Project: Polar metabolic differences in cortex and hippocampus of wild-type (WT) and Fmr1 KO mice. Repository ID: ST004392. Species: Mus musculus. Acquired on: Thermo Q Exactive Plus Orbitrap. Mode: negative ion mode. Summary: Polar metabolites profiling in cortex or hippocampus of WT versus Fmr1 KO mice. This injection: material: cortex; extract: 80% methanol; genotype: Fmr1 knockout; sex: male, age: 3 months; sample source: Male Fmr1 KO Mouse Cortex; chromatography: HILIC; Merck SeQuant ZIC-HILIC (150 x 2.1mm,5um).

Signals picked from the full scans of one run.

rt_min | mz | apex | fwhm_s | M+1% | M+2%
4.20 | 487.206 | 2.8e4 | 19 | - | -
4.20 | 312.095 | 1.0e5 | 25 | 14 | -
4.22 | 555.169 | 2.7e5 | 25 | - | -
4.22 | 133.995 | 6.5e4 | 9 | - | -
4.22 | 134.054 | 5.4e4 | 6 | - | -
4.22 | 310.116 | 4.6e4 | 39 | - | -
4.22 | 636.164 | 4.0e4 | 20 | - | -
4.22 | 603.784 | 3.2e4 | 4 | - | -
4.22 | 267.146 | 3.1e4 | 23 | - | -
4.22 | 126.030 | 2.9e4 | 20 | - | -
4.23 | 493.186 | 2.1e5 | 23 | - | -
4.23 | 492.190 | 5.8e4 | 23 | - | -
4.23 | 449.042 | 3.9e4 | 32 | - | -
4.25 | 156.028 | 6.8e4 | 37 | - | -
4.25 | 258.146 | 6.7e4 | 32 | - | -
4.25 | 436.195 | 5.0e4 | 41 | - | -
4.25 | 218.094 | 4.8e4 | 7 | - | -
4.25 | 638.163 | 4.7e4 | 22 | - | -
4.25 | 134.071 | 3.2e4 | 7 | - | -
4.25 | 143.045 | 3.0e4 | 6 | - | -
4.25 | 208.013 | 2.9e4 | 9 | - | -
4.27 | 134.041 | 2.1e5 | 6 | - | -
4.27 | 218.092 | 6.9e4 | 16 | - | -
4.27 | 134.097 | 5.7e4 | 10 | - | -
4.27 | 466.102 | 3.4e4 | 20 | - | -
4.28 | 507.183 | 7.0e4 | 22 | - | -
4.28 | 326.056 | 2.8e4 | 39 | - | -
4.30 | 217.119 | 2.5e5 | 29 | - | -
4.30 | 456.131 | 1.4e5 | 24 | 21 | -
4.30 | 328.064 | 1.0e5 | 45 | - | -
4.30 | 86.023 | 5.2e4 | 68 | - | -
4.30 | 234.077 | 3.6e4 | 20 | - | -
4.30 | 126.091 | 3.1e4 | 9 | - | -
4.32 | 131.035 | 1.7e5 | 13 | - | -
4.32 | 225.088 | 6.1e4 | 40 | - | -
4.32 | 95.024 | 5.9e4 | 43 | - | -
4.32 | 172.062 | 5.7e4 | 10 | - | -
4.32 | 325.108 | 3.2e4 | 36 | - | -
4.34 | 223.075 | 6.3e4 | 19 | - | -
4.34 | 166.065 | 3.9e4 | 24 | - | -
